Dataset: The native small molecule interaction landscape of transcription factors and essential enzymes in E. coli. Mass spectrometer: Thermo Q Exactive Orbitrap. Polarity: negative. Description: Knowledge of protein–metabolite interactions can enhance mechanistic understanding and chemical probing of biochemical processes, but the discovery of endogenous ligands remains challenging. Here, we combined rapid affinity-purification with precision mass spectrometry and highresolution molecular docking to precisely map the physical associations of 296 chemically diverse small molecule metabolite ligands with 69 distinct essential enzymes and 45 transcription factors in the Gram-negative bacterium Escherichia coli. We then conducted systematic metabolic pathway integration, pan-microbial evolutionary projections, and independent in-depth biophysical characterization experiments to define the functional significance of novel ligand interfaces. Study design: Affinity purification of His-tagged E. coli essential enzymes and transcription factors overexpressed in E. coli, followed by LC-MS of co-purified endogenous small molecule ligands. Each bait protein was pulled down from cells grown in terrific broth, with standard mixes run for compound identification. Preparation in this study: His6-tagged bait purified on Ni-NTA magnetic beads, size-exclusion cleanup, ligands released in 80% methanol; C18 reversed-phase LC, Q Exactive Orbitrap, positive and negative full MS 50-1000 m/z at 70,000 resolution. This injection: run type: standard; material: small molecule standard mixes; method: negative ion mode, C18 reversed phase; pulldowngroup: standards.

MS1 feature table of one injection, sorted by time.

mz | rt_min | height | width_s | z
380.843 | 3.01 | 2.5e4 | 15 | -
458.841 | 3.01 | 2.5e4 | 14 | -
338.902 | 3.01 | 2.4e4 | 36 | -
309.051 | 3.01 | 2.3e4 | 18 | -
562.798 | 3.01 | 2.1e4 | 6 | -
311.974 | 3.02 | 7.2e4 | 21 | -
229.014 | 3.04 | 9.4e4 | 12 | -
336.853 | 3.04 | 3.9e4 | 66 | -
273.134 | 3.04 | 2.8e4 | 46 | -
432.919 | 3.04 | 2.7e4 | 15 | -
496.787 | 3.04 | 2.4e4 | 9 | -
524.834 | 3.04 | 2.2e4 | 14 | -
252.979 | 3.06 | 1.0e5 | 33 | -
325.148 | 3.06 | 7.6e4 | 10 | -
418.808 | 3.06 | 3.4e4 | 8 | -
340.963 | 3.06 | 2.9e4 | 17 | -
466.794 | 3.06 | 2.6e4 | 10 | -
422.822 | 3.06 | 2.5e4 | 12 | -
440.831 | 3.06 | 2.1e4 | 7 | -
222.925 | 3.07 | 6.7e4 | 188 | -
328.945 | 3.07 | 4.8e4 | 36 | -
310.892 | 3.07 | 3.6e4 | 29 | -
218.985 | 3.07 | 3.5e4 | 23 | -
524.783 | 3.07 | 3.2e4 | 21 | -
419.008 | 3.07 | 2.4e4 | 7 | -
456.905 | 3.07 | 2.3e4 | 11 | -
380.976 | 3.09 | 6.6e4 | 8 | -
607.166 | 3.09 | 6.6e4 | 7 | -
293.139 | 3.09 | 5.9e4 | 17 | -
167.050 | 3.09 | 5.5e4 | 19 | -
448.818 | 3.09 | 5.0e4 | 101 | -
240.961 | 3.09 | 4.0e4 | 27 | -
538.763 | 3.09 | 3.9e4 | 69 | -
417.079 | 3.09 | 3.6e4 | 5 | -
360.950 | 3.09 | 3.5e4 | 14 | -
470.788 | 3.09 | 3.2e4 | 17 | -
268.992 | 3.09 | 3.2e4 | 24 | -
402.830 | 3.09 | 3.1e4 | 10 | -
302.961 | 3.09 | 3.1e4 | 28 | -
592.790 | 3.09 | 2.6e4 | 16 | -
236.945 | 3.09 | 2.4e4 | 10 | -
239.074 | 3.09 | 2.3e4 | 9 | -
208.911 | 3.09 | 2.2e4 | 9 | -
514.777 | 3.11 | 2.8e4 | 8 | -
540.811 | 3.11 | 2.2e4 | 8 | -
365.197 | 3.11 | 1.8e4 | 8 | -
206.081 | 3.12 | 4.3e4 | 4 | -
166.937 | 3.12 | 4.1e4 | 12 | -
345.093 | 3.12 | 3.2e4 | 31 | -
394.826 | 3.12 | 2.8e4 | 11 | -
256.236 | 3.12 | 2.5e4 | 9 | -
347.077 | 3.14 | 7.0e4 | 15 | -
259.097 | 3.14 | 4.5e4 | 6 | -
165.040 | 3.14 | 4.0e4 | 5 | -
318.939 | 3.14 | 3.8e4 | 29 | -
304.952 | 3.14 | 2.5e4 | 6 | -
253.084 | 3.16 | 5.8e4 | 4 | -
170.067 | 3.16 | 5.5e4 | 28 | -
522.785 | 3.16 | 5.2e4 | 72 | -
266.043 | 3.16 | 3.9e4 | 15 | -
198.953 | 3.16 | 3.5e4 | 23 | -
415.030 | 3.16 | 3.4e4 | 12 | -
252.923 | 3.16 | 3.3e4 | 11 | -
391.197 | 3.16 | 3.1e4 | 37 | -
382.875 | 3.16 | 2.0e4 | 8 | -
498.290 | 3.18 | 4.2e4 | 6 | -
539.881 | 3.18 | 3.9e4 | 12 | -
332.955 | 3.18 | 3.4e4 | 26 | -
411.855 | 3.18 | 2.6e4 | 8 | -
384.995 | 3.18 | 2.6e4 | 10 | -
227.128 | 3.18 | 2.2e4 | 9 | -
377.088 | 3.19 | 8.2e4 | 10 | -
241.014 | 3.19 | 5.6e4 | 6 | -
365.128 | 3.21 | 5.0e4 | 25 | -
243.066 | 3.21 | 4.6e4 | 6 | -
308.961 | 3.21 | 2.6e4 | 6 | -
339.920 | 3.21 | 2.4e4 | 11 | -
371.207 | 3.21 | 2.2e4 | 9 | -
454.811 | 3.21 | 1.8e4 | 7 | -
241.072 | 3.23 | 6.5e4 | 6 | -
289.072 | 3.23 | 3.0e4 | 6 | -
259.086 | 3.23 | 3.0e4 | 15 | -
220.976 | 3.23 | 2.6e4 | 10 | -
213.604 | 3.23 | 2.6e4 | 7 | -
552.830 | 3.23 | 2.3e4 | 6 | -
156.580 | 3.24 | 8.2e4 | 9 | -
474.112 | 3.24 | 7.3e4 | 7 | -
333.102 | 3.24 | 7.0e4 | 14 | -
460.133 | 3.24 | 5.3e4 | 9 | -
365.040 | 3.24 | 4.9e4 | 13 | -
453.141 | 3.24 | 4.8e4 | 6 | -
379.107 | 3.24 | 4.7e4 | 19 | -
241.144 | 3.24 | 4.4e4 | 35 | -
450.126 | 3.24 | 4.2e4 | 6 | -
337.045 | 3.24 | 4.1e4 | 11 | -
488.128 | 3.24 | 4.0e4 | 8 | -
429.090 | 3.24 | 3.6e4 | 10 | -
494.790 | 3.24 | 3.3e4 | 68 | -
350.934 | 3.24 | 3.2e4 | 16 | -
496.960 | 3.24 | 3.1e4 | 10 | -
315.022 | 3.26 | 1.0e5 | 14 | -
343.016 | 3.26 | 1.0e5 | 14 | -
339.007 | 3.26 | 8.8e4 | 15 | -
249.062 | 3.26 | 8.7e4 | 13 | -
329.038 | 3.26 | 8.4e4 | 12 | -
379.020 | 3.26 | 8.2e4 | 14 | -
325.028 | 3.26 | 8.1e4 | 16 | -
327.039 | 3.26 | 7.4e4 | 15 | -
384.166 | 3.26 | 6.9e4 | 8 | -
339.043 | 3.26 | 6.7e4 | 15 | -
299.044 | 3.26 | 5.8e4 | 11 | -
407.014 | 3.26 | 5.5e4 | 11 | -
351.025 | 3.26 | 5.1e4 | 15 | -
237.044 | 3.26 | 4.7e4 | 14 | -
263.077 | 3.26 | 4.3e4 | 15 | -
486.129 | 3.26 | 4.2e4 | 11 | -
281.121 | 3.26 | 3.9e4 | 11 | -
187.972 | 3.26 | 3.8e4 | 40 | -
576.107 | 3.26 | 3.6e4 | 7 | -
356.171 | 3.26 | 3.4e4 | 7 | -
398.974 | 3.26 | 3.3e4 | 12 | -
398.854 | 3.26 | 3.2e4 | 50 | -
385.169 | 3.26 | 3.2e4 | 11 | -
436.800 | 3.26 | 3.1e4 | 9 | -
514.123 | 3.26 | 2.9e4 | 4 | -
353.059 | 3.26 | 2.9e4 | 5 | -
528.931 | 3.26 | 2.7e4 | 8 | -
411.113 | 3.26 | 2.6e4 | 9 | -
444.824 | 3.26 | 2.4e4 | 9 | -
534.803 | 3.26 | 2.3e4 | 17 | -
339.163 | 3.28 | 7.4e4 | 10 | -
420.113 | 3.28 | 4.6e4 | 5 | -
303.124 | 3.28 | 4.2e4 | 4 | -
393.035 | 3.28 | 2.9e4 | 19 | -
212.969 | 3.28 | 2.8e4 | 11 | -
212.937 | 3.28 | 2.8e4 | 29 | -
239.128 | 3.28 | 2.1e4 | 12 | -
287.129 | 3.29 | 9.3e4 | 6 | -
249.153 | 3.29 | 4.5e4 | 12 | -
199.133 | 3.29 | 4.3e4 | 50 | -
356.879 | 3.31 | 3.6e4 | 42 | -
472.820 | 3.31 | 3.1e4 | 32 | -
400.851 | 3.33 | 7.8e4 | 88 | -
176.992 | 3.33 | 5.2e4 | 77 | -
203.988 | 3.33 | 4.6e4 | 6 | -
201.112 | 3.33 | 4.6e4 | 31 | -
197.942 | 3.33 | 3.2e4 | 28 | -
252.923 | 3.33 | 2.8e4 | 6 | -
279.091 | 3.33 | 2.5e4 | 6 | -
370.891 | 3.33 | 2.4e4 | 8 | -
495.086 | 3.33 | 2.1e4 | 5 | -
312.890 | 3.34 | 7.4e4 | 122 | -
406.861 | 3.34 | 6.4e4 | 80 | -
264.940 | 3.34 | 6.0e4 | 104 | -
266.939 | 3.34 | 5.9e4 | 70 | -
335.104 | 3.34 | 4.5e4 | 7 | -
250.961 | 3.34 | 3.5e4 | 59 | -
296.912 | 3.34 | 3.3e4 | 90 | -
434.856 | 3.34 | 3.3e4 | 45 | -
504.809 | 3.34 | 2.9e4 | 9 | -
283.155 | 3.34 | 2.9e4 | 20 | -
219.968 | 3.34 | 2.8e4 | 18 | -
482.806 | 3.34 | 2.8e4 | 7 | -
439.850 | 3.34 | 2.8e4 | 8 | -
322.940 | 3.34 | 2.4e4 | 10 | -
252.067 | 3.36 | 7.2e4 | 4 | -
370.858 | 3.36 | 5.1e4 | 100 | -
394.844 | 3.36 | 4.9e4 | 56 | -
320.888 | 3.36 | 3.2e4 | 21 | -
346.856 | 3.36 | 2.9e4 | 13 | -
382.876 | 3.36 | 2.7e4 | 8 | -
480.810 | 3.36 | 2.6e4 | 7 | -
198.939 | 3.36 | 2.5e4 | 12 | -
493.089 | 3.38 | 4.0e4 | 14 | -
302.883 | 3.38 | 3.1e4 | 24 | -
737.796 | 3.39 | 8.4e4 | 7 | -
463.115 | 3.39 | 8.1e4 | 5 | -
637.867 | 3.39 | 7.5e4 | 7 | -
591.858 | 3.39 | 5.0e4 | 6 | -
691.887 | 3.39 | 4.2e4 | 4 | -
431.088 | 3.39 | 4.1e4 | 8 | -
239.074 | 3.39 | 2.2e4 | 5 | -
681.806 | 3.41 | 9.7e4 | 7 | -
667.827 | 3.41 | 6.9e4 | 5 | -
228.160 | 3.41 | 5.4e4 | 8 | -
693.824 | 3.41 | 3.9e4 | 4 | -
657.820 | 3.41 | 3.6e4 | 5 | -
378.864 | 3.41 | 3.3e4 | 55 | -
257.009 | 3.41 | 3.2e4 | 16 | -
396.840 | 3.41 | 2.4e4 | 10 | -
196.979 | 3.43 | 8.9e4 | 84 | -
273.077 | 3.43 | 5.3e4 | 7 | -
353.179 | 3.43 | 3.5e4 | 8 | -
342.880 | 3.43 | 3.1e4 | 14 | -
322.874 | 3.43 | 2.7e4 | 25 | -
211.133 | 3.43 | 2.5e4 | 5 | -
324.907 | 3.44 | 5.6e4 | 73 | -
280.954 | 3.44 | 4.6e4 | 62 | -
358.874 | 3.44 | 3.8e4 | 108 | -
289.144 | 3.44 | 3.7e4 | 12 | -
